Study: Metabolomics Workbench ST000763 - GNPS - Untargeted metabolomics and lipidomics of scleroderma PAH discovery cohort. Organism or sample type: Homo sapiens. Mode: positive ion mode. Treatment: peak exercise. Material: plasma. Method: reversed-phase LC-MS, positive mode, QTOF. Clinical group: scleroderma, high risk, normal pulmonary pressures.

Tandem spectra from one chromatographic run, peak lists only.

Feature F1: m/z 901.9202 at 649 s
strong (>30%): 602.521 604.540 601.516
medium (5-30%): 603.538 602.619 884.777 600.501 884.870 628.531
weak (<5%): 604.628 627.541 600.481 579.531 578.508 866.766 252.269 898.908 263.241

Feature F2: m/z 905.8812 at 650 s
strong (>30%): 606.550 604.535 605.547 603.532 608.567
medium (5-30%): 607.565 632.568 888.807 578.521 576.505 631.564
weak (<5%): 577.517 575.500 902.938 265.253 341.304 580.535 870.796 263.237 267.268 266.257 339.289 342.308 579.534

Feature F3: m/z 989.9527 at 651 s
strong (>30%): 102.128
medium (5-30%): 972.708 88.114 871.777 579.534 103.134 907.751 971.892
weak (<5%): 644.600 141.100 720.463 972.745 908.541 643.580 641.588 140.074 972.866 141.136 872.757

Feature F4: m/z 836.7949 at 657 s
strong (>30%): 836.786 563.535 537.522
medium (5-30%): 577.512 819.778 565.554
weak (<5%): 551.493 591.566 184.074 549.481 551.516 716.443 549.501 801.813 619.590 653.602 651.540 535.501 369.354 521.464 88.114 313.275

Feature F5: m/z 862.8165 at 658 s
strong (>30%): 862.812 589.552 565.553
medium (5-30%): 563.535 575.501 845.790 561.522 577.515 603.529
weak (<5%): 591.566 617.583 645.610

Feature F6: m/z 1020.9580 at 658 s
strong (>30%): 1020.946
medium (5-30%): 369.351 938.823 370.355
weak (<5%): 738.694 886.784 732.669 961.733 651.598 935.792 650.583 243.211 961.784 935.838 962.787 287.276 147.116

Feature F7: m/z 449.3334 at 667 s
strong (>30%): 449.337 59.064
medium (5-30%): 102.128 88.113
weak (<5%): 350.336 84.081 237.096 150.021 150.037 149.019 59.899 116.140

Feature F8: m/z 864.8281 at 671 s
strong (>30%): 864.828 591.566 565.553
medium (5-30%): 577.516 847.811 563.539
weak (<5%): 593.586 647.629 619.602 605.540 549.481 579.539 590.528 829.842 551.513 521.452

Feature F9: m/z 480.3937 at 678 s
strong (>30%): 480.394 88.114 89.117
weak (<5%): 90.120 372.973 445.358 463.378

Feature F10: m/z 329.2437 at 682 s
strong (>30%): 98.986 329.245 174.992 252.997 88.115
medium (5-30%): 102.130 176.990 251.002 270.141 242.156 89.115 183.080 214.155 242.190 312.189
weak (<5%): 269.002 312.329 271.009 80.974 186.124 288.077 270.026 268.929 253.019 232.975 208.971 183.988 270.173

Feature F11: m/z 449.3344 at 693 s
strong (>30%): 449.341 59.063
medium (5-30%): 102.129
weak (<5%): 88.114 350.334 348.330 389.244 362.219 362.243 389.201 344.976 407.963 391.250 388.951 366.290 60.084

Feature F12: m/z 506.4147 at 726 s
strong (>30%): 116.144 506.419
medium (5-30%): 88.114
weak (<5%): 102.129

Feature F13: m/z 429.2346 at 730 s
strong (>30%): 429.240 165.091
medium (5-30%): 163.112 205.123 191.107 88.114 102.129 219.137 177.091
weak (<5%): 411.360 149.097 401.340 383.331 175.112 303.233 233.152 137.096 103.132 317.249 275.200 331.266 201.128 373.310 261.184 187.111 289.217 359.298

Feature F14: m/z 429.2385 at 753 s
strong (>30%): 429.240
medium (5-30%): 165.090 88.114 102.128
weak (<5%): 383.332 103.133 371.160 342.214 368.873 89.116 368.977 369.180 163.112 128.951 187.117

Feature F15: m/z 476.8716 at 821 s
strong (>30%): 432.966 459.274 263.020 269.025 414.814 440.889 416.989
medium (5-30%): 128.953 356.936 86.095 458.873 433.034 416.839 416.945 458.889 416.967 356.857 416.932 133.087 460.289 372.945 88.117

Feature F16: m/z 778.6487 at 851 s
strong (>30%): 778.656 743.619
medium (5-30%): 473.328 221.048 761.631 725.608 461.293
weak (<5%): 237.044 491.336 760.652 731.584 713.572 489.326 193.017 209.012 116.144 701.571 507.336 479.304

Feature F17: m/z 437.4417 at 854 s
strong (>30%): 88.114 437.445
medium (5-30%): 350.342 377.245 350.216 149.022
weak (<5%): 392.287 102.129 377.199 420.328 354.217 150.027 336.204 89.117 256.964

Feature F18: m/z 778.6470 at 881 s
strong (>30%): 778.655 743.621
medium (5-30%): 473.328 221.047 761.631 725.608 461.295
weak (<5%): 237.043 489.324 491.338 760.648 731.589 193.017 713.578 209.012 116.143 102.128 479.305 579.531 718.768 701.570 713.552

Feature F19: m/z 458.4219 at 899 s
strong (>30%): 88.113 458.419
medium (5-30%): 398.296
weak (<5%): 441.315 397.290 315.180 102.128 173.044 286.170 132.137

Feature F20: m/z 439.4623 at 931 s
strong (>30%): 88.114 439.460
medium (5-30%): 352.357 102.128 352.221
weak (<5%): 89.118 422.352 338.216 240.159 352.258 421.246 398.303 352.189 379.253 269.163

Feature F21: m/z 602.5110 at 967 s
strong (>30%): 602.516 88.114
weak (<5%): 217.123 585.338 525.216 524.804 537.264 555.255 537.236

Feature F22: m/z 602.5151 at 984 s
strong (>30%): 602.516 88.114
weak (<5%): 525.218 540.808 212.140 385.322 384.316 217.119 555.258

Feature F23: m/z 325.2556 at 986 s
strong (>30%): 88.113 325.260
medium (5-30%): 238.156 242.186 264.987 223.108 208.169
weak (<5%): 308.256 196.145 84.083 181.060 102.129 127.088 266.181 222.976 224.138 283.185 224.175 265.032 139.016 307.174 242.151 266.152 224.103 221.013 265.176 220.974 180.173

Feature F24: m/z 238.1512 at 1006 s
strong (>30%): 88.113
medium (5-30%): 196.144 196.108 84.083 221.153 154.098 112.051
weak (<5%): 154.062 137.033 179.080 98.976 155.083 160.038 127.088 221.136 137.071 193.158 159.033 137.103 155.116

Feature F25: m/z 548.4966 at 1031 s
strong (>30%): 475.413 548.502 419.351 149.060
medium (5-30%): 167.070 531.477 107.050 489.249
weak (<5%): 102.129 163.112 219.174 205.123 317.103 88.112 121.066 204.984 451.363

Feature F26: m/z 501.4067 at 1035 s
strong (>30%): 501.406
medium (5-30%): 88.113 102.130 111.093 413.261
weak (<5%): 466.289 484.346 414.306 484.412 441.080 441.157 103.130 441.274

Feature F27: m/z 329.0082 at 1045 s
strong (>30%): 329.006 98.985 252.998 174.992
medium (5-30%): 250.999 88.113 176.989 102.128 181.052 268.930 270.148 312.154 311.234 242.150 312.298 208.993 80.974 165.040
weak (<5%): 312.324 294.212 183.991 262.984 285.098 224.974 269.189 241.006 242.186 241.117

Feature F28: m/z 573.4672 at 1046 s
strong (>30%): 573.464
medium (5-30%): 59.063
weak (<5%): 538.317 453.229 513.202 556.319 538.488 415.272 356.284 252.985 183.149 513.231 355.288 253.979 182.165 513.278 513.170 414.270 412.351 391.214 532.358 529.880 453.186 88.112 181.172 556.414 556.429 531.253

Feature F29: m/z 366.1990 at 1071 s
strong (>30%): 279.093 88.113 366.199
medium (5-30%): 201.047 223.106
weak (<5%): 282.179 324.193 283.174 349.228 181.064 296.914 279.182 279.146 331.244 84.081 283.206 349.185 265.126 306.156 222.127 283.127 265.165 223.073 331.949 331.264 349.289 149.024

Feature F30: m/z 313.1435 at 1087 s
strong (>30%): 149.023 91.055 313.143 205.085
weak (<5%): 239.070 212.136 65.042 121.028 88.111 102.128 271.125 271.163 206.939 254.145 253.129 296.222 278.140 229.153 184.105 296.182 226.155 59.064 212.059 212.103 100.112 84.081 226.128

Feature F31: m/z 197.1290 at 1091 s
strong (>30%): 197.131 113.035 155.083
medium (5-30%): 141.089 155.117 155.973 138.094 139.117
weak (<5%): 154.097 137.104 112.047 68.053 84.085 95.093 113.954 122.065 114.951 112.056 84.054 169.895 152.927 136.933 179.113 180.095 179.155 161.131 151.089 137.905

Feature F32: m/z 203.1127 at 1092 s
strong (>30%): 82.999 101.009 143.055 203.113
medium (5-30%): 143.018 102.091 161.071 173.108 143.036 125.021 185.053 187.113 142.978 101.952 102.129 161.105 188.130 83.999 101.971 144.057
weak (<5%): 128.952 101.989 186.072 102.012 186.113 185.084 185.095 186.091
